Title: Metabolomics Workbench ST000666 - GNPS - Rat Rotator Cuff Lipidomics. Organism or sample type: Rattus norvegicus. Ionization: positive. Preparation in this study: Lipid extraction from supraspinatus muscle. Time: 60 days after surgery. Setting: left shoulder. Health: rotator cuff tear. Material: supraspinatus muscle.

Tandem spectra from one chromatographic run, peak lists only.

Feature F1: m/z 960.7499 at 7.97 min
strong (>30%): 960.747
medium (5-30%): 575.502 601.519 627.461 629.477 849.695 891.706 909.715 936.746
weak (<5%): 273.186 291.196 339.289 529.386 531.404 551.503 555.439 571.435 573.450 577.516 585.425 587.444 599.491 603.532 609.450 611.466 643.457 645.467 661.464 837.695 853.689 867.689 907.700 925.710 942.730 943.727 957.702

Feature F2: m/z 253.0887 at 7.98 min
strong (>30%): 59.064 116.969 195.036
medium (5-30%): 253.088
weak (<5%): 88.938 134.978 152.989

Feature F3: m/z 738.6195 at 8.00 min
strong (>30%): 439.307 465.321 577.518 712.584
medium (5-30%): 438.327 467.371 549.486 551.503 605.540 710.594
weak (<5%): 239.238 265.253 313.276 339.290 411.310 437.325 464.345 479.375 493.387 563.539 578.521 579.526 603.528 604.538 617.507 703.593 721.583 736.264

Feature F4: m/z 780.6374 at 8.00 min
strong (>30%): 439.306 465.321 577.517 605.548 738.599 780.633
medium (5-30%): 461.324 463.343 549.489 603.533
weak (<5%): 59.063 265.252 313.273 339.289 341.305 389.307 437.324 438.330 467.350 467.373 479.337 481.352 482.354 493.390 506.352 507.363 551.504 565.517 575.501 579.529 604.541 710.588 712.534 712.590 721.475 745.603

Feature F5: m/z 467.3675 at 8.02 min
strong (>30%): 467.362
medium (5-30%): 67.055 81.072 155.110 239.241
weak (<5%): 57.075 339.292

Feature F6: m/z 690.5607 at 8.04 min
strong (>30%): 643.527 657.509
medium (5-30%): 603.536 690.570
weak (<5%): 339.293 341.305 379.282 393.300 395.317 407.314 547.465 575.502 599.492 638.573 641.506 643.457 655.553 673.539 673.575

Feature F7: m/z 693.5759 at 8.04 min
strong (>30%): 643.527 657.506 693.571
medium (5-30%): 59.064 393.300 603.536 690.575
weak (<5%): 321.214 339.289 377.271 379.293 388.292 389.303 391.288 395.311 401.267 407.323 436.314 575.509 577.510 577.533 578.524 585.481 597.476 599.508 633.455 633.478 643.455 657.560 673.542 673.566 673.587 690.187 690.508 690.651

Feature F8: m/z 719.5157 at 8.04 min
strong (>30%): 643.526 657.506 659.494 690.577 693.570 719.514
medium (5-30%): 59.064 319.194 321.211 339.225 393.304 463.343 551.498 577.523 578.517 599.499 603.537 633.478 673.561 693.500
weak (<5%): 184.072 339.297 375.220 377.237 379.297 395.317 407.321 436.313 437.330 491.365 575.503 577.510 603.513 643.461 690.518 690.621

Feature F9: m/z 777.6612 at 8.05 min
strong (>30%): 477.357 479.373 480.376 503.373 504.378 601.519 603.537 736.608 759.615
medium (5-30%): 59.063 437.329 463.343 477.321 478.363 505.389 575.500 576.503 602.525 760.616
weak (<5%): 184.074 263.237 313.276 435.313 439.347 493.353 506.392 520.375 521.382 551.499 577.516 600.506 605.557 716.540 717.551 719.556 741.596

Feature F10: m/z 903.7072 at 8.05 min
strong (>30%): 776.633 777.638
medium (5-30%): 477.358 478.358 479.374 480.377 503.372 504.378 575.502 576.507 588.471 601.517 602.521 614.487 736.602 744.580 760.614 850.710 868.707 885.718 886.712
weak (<5%): 573.488 574.497 577.515 578.527 587.466 592.500 603.534 604.540 613.484 629.477 630.481 647.482 742.614 759.608 867.701

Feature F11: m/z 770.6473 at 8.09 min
strong (>30%): 728.582
medium (5-30%): 313.276 339.291 379.284 381.300 407.316 471.366 497.385 573.491 577.519 601.519 678.569 684.204 684.529 711.550 735.608
weak (<5%): 215.126 239.239 359.026 411.310 429.094 429.299 431.314 437.326 453.322 454.367 455.367 457.329 479.336 514.352 579.533 605.551 623.504 629.548 661.536 683.528

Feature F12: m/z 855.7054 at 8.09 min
strong (>30%): 827.692
medium (5-30%): 184.074 195.035 770.609 827.605
weak (<5%): 59.064 493.354 494.354 503.378 522.390 527.366 543.382 545.385 547.404 571.398 573.414 575.504 577.521 578.521 580.530 599.440 601.516 603.541 605.559 606.544 627.464 686.620 728.584 770.682 778.623 809.653 810.632 820.673 827.544 837.661 838.665

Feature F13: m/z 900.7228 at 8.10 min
strong (>30%): 900.724
medium (5-30%): 882.717 892.714 895.730
weak (<5%): 551.503 573.485 575.507 576.504 577.519 599.501 601.421 601.519 603.533 611.466 613.480 615.494 617.511 627.434 644.479 854.719 864.697 865.684 877.688 877.730 883.700 895.638 897.867

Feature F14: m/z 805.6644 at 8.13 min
strong (>30%): 796.639 805.654
medium (5-30%): 59.064 497.384 603.534 764.632
weak (<5%): 184.072 339.291 437.329 463.316 465.322 465.354 467.362 477.356 479.337 479.367 491.374 495.367 499.400 505.381 506.388 514.362 521.384 540.398 549.419 575.500 579.532 602.518 604.529 605.477 605.541 746.483 752.614 761.639 778.611 779.634

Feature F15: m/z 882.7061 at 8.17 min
strong (>30%): 738.623 882.703
medium (5-30%): 439.340 465.357 577.518
weak (<5%): 195.035 265.253 288.199 313.274 437.327 467.372 491.371 502.364 505.389 523.397 523.472 531.408 549.411 551.500 565.449 575.504 576.510 579.534 600.432 601.446 602.442 603.534 604.534 605.546 626.452 787.637 847.690 864.681 864.719 865.659 879.932

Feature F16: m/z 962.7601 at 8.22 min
strong (>30%): 962.761
medium (5-30%): 575.501 577.517 603.534 629.477 851.711 893.722 911.732 947.755
weak (<5%): 291.195 339.289 491.371 493.383 531.405 557.455 569.454 573.450 576.506 587.451 599.472 600.505 601.513 611.467 627.462 631.490 645.471 655.490 663.481 839.709 855.704 869.683 909.717 926.737 927.726 945.734 959.710

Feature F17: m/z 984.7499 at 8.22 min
strong (>30%): 984.751
medium (5-30%): 575.503 599.503 601.518 603.534 962.763
weak (<5%): 313.274 337.274 339.290 557.455 573.463 577.517 611.467 625.521 627.463 629.477 651.461 653.476 655.492 677.477 839.713 851.711 861.696 873.697 893.725 911.735 915.709 931.700 933.717 949.718 966.739 967.722 981.627

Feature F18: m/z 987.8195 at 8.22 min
strong (>30%): 601.519 602.523 918.727 936.739 984.754
medium (5-30%): 59.063 337.273 339.290 575.504 576.508 577.518 578.523 599.501 603.534 604.537 653.477 654.481 655.494 656.498 680.497 864.711 876.713 915.734 934.720 952.728 969.765 970.739 984.641
weak (<5%): 600.500 679.497 852.653 880.713

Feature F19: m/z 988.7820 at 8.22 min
strong (>30%): 988.779
medium (5-30%): 601.521 602.524 603.531 919.736
weak (<5%): 337.274 339.288 575.505 576.505 577.518 578.520 579.527 604.534 605.548 629.550 637.481 653.475 654.481 655.490 656.497 657.507 671.487 681.507 863.712 865.726 876.726 877.726 881.719 918.726 935.730 936.742 937.745 953.742 970.764 971.756 985.641

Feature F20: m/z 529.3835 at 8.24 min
strong (>30%): 464.480 465.354 465.486
medium (5-30%): 529.387
weak (<5%): 226.256 247.240 254.282 265.255 447.477 463.887 464.357

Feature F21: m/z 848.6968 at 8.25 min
strong (>30%): 184.074 815.701 848.686
medium (5-30%): 797.681 813.661
weak (<5%): 491.373 519.435 521.451 531.404 533.421 549.414 557.419 575.428 575.510 585.453 589.477 599.506 603.463 603.534 613.484 614.623 795.645 830.693

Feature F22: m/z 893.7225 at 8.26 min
strong (>30%): 893.721
medium (5-30%): 599.503 613.482 815.697 848.687 875.712
weak (<5%): 184.073 277.216 337.274 551.502 557.452 575.503 576.506 577.522 578.520 595.472 597.492 601.519 603.535 611.464 615.496 769.599 779.615 793.631 797.669 813.658 858.691 876.698 890.895

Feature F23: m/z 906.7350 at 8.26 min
strong (>30%): 893.724 906.730
medium (5-30%): 599.500 613.481 875.714
weak (<5%): 277.216 489.357 491.372 547.397 561.486 573.449 575.484 576.504 577.518 589.455 591.492 595.467 601.514 603.534 611.469 615.491 629.483 731.580 769.598 779.622 811.640 815.697 837.698 848.650 848.692 853.720 855.706 871.716 888.735 889.698 893.645

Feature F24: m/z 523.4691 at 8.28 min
strong (>30%): 505.388 517.387 523.471
medium (5-30%): 505.349
weak (<5%): 57.074 69.078 71.089 83.087 85.101 95.087 97.101 109.103 157.105 175.110 179.105 211.202 211.212 239.236 313.272 339.290 341.300 351.255 505.234 505.304 517.346 517.416 517.434 521.816

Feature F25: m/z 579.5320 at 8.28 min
strong (>30%): 579.532
medium (5-30%): 505.386 517.388 523.473
weak (<5%): 57.074 71.089 81.072 85.102 95.084 221.225 239.236 265.251 517.346 517.413 523.361 523.398 577.700

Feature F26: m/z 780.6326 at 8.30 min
strong (>30%): 479.373 577.519 752.640 780.641
medium (5-30%): 453.355 480.376 481.362 506.390 507.373 605.549 724.609
weak (<5%): 265.254 313.275 339.291 423.309 425.326 451.340 465.358 505.392 509.383 551.501 575.506 578.520 579.525 591.533 597.482 603.535 604.534 666.570 721.478 724.562 735.606 745.639 752.539 763.629 778.178

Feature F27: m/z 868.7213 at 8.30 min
strong (>30%): 868.719
medium (5-30%): 507.369 523.471 561.452 577.517 589.481 780.643
weak (<5%): 184.073 277.217 439.342 453.356 467.371 477.357 479.371 480.375 481.352 481.375 505.389 506.394 509.385 551.505 575.507 577.441 579.534 605.477 605.544 693.564 724.616 752.634 780.560 810.603 817.688 833.682 850.697 851.676 865.968

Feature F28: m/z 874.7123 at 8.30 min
strong (>30%): 868.719 874.708
medium (5-30%): 293.211 523.471 545.455 547.470 561.451 577.444 629.475 823.680 839.674 857.683
weak (<5%): 277.216 559.436 573.485 575.430 575.501 577.516 585.449 589.484 595.472 601.445 601.520 603.460 605.474 611.466 613.483 693.568 739.593 780.643 816.697 817.690 821.662 850.683 856.695 868.643

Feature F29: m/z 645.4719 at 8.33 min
strong (>30%): 355.285 523.471 551.500 628.546 645.472
medium (5-30%): 383.316 628.461
weak (<5%): 211.205 239.238 289.180 307.186 313.277 327.254 354.166 355.074 363.214 573.449 626.983 627.457 627.495

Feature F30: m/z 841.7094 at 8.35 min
strong (>30%): 837.681 841.708
medium (5-30%): 184.073 654.615 778.607
weak (<5%): 561.436 575.498 576.505 585.417 602.517 603.532 605.550 606.553 613.479 783.565 795.611 823.632 823.680 824.646 839.040

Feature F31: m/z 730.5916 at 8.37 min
strong (>30%): 383.316 728.580 730.595
medium (5-30%): 407.315 433.328 455.315 579.536 623.501 625.518 692.586 713.571
weak (<5%): 293.225 311.236 313.277 341.302 381.301 384.319 385.321 393.303 395.312 405.304 409.328 427.281 431.314 435.346 456.321 573.494 587.499 597.483 597.547 601.518 614.482 614.570 653.562 711.556 728.298

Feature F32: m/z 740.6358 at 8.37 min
strong (>30%): 467.372 740.632
medium (5-30%): 439.304 551.501 579.533 728.581 730.593 733.542
weak (<5%): 155.106 239.236 313.273 341.307 381.300 383.313 407.315 409.326 431.317 433.330 438.331 440.347 441.347 467.322 477.378 495.406 565.538 577.515 599.500 605.548 606.552 607.556 623.497 625.522 692.584 713.563 733.604 738.284

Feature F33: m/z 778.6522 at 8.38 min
strong (>30%): 467.373 740.632 778.652
medium (5-30%): 439.306 477.357 479.373 481.387 505.388 551.500 577.518 579.533 603.533 730.598 761.625
weak (<5%): 239.237 263.234 265.253 313.277 339.289 439.355 453.363 491.370 507.398 563.535 575.500 589.516 601.521 605.547 606.551 607.558 617.549 728.583 733.544 733.617 743.616 776.202

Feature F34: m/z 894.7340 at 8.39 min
strong (>30%): 894.735
medium (5-30%): 549.488 885.714
weak (<5%): 277.217 293.212 313.274 439.341 463.341 465.355 467.372 491.373 493.388 503.376 505.390 551.500 561.454 575.500 577.520 587.468 589.481 603.461 605.478 614.485 615.501 621.469 629.474 631.492 719.582 825.694 843.707 859.700 867.701 876.705 877.711 878.737 885.625

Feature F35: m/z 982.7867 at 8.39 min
strong (>30%): 894.735
medium (5-30%): 549.488 587.468 589.480 719.579 768.583 885.723
weak (<5%): 277.215 313.273 463.343 465.357 467.372 491.374 493.388 551.502 561.450 575.501 577.517 597.484 599.498 603.457 603.535 614.485 615.497 621.470 758.561 782.598 788.608 840.604 843.705 859.700 876.711 894.652 910.671 947.751 964.714

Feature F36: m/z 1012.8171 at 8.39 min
strong (>30%): 601.517 603.532 1005.792
medium (5-30%): 602.521 627.532 679.490 681.509 943.735 959.728 961.747 977.737 982.750 1005.662
weak (<5%): 337.272 339.289 599.501 604.541 677.477 695.485 839.562 847.639 889.723 901.725 994.763 995.752 1009.579

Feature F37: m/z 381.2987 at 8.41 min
strong (>30%): 195.036 371.054 381.299
medium (5-30%): 184.856 268.950 310.999 313.273 329.007 353.044
weak (<5%): 57.073 95.089 135.118 149.133 152.989 159.017 163.147 192.897 224.889 265.251 270.960 286.963 295.004 321.979 363.998 369.890 369.901 371.312

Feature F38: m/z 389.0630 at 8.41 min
strong (>30%): 195.037
medium (5-30%): 116.969 371.055 389.064
weak (<5%): 134.979 152.989 329.008 381.302

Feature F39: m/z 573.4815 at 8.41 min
strong (>30%): 195.036
medium (5-30%): 371.055 573.488
weak (<5%): 329.007 389.066

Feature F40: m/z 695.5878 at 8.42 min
strong (>30%): 573.484 619.526 659.521
medium (5-30%): 59.064 195.035 371.054 573.415 580.539 619.418 619.448 619.470 619.568 659.450 659.575 677.484 695.589
weak (<5%): 243.216 295.002 304.321 313.276 337.270 337.286 381.296 383.315 389.061 391.314 403.277 439.342 573.373 573.436 577.515 619.322 641.508 659.602
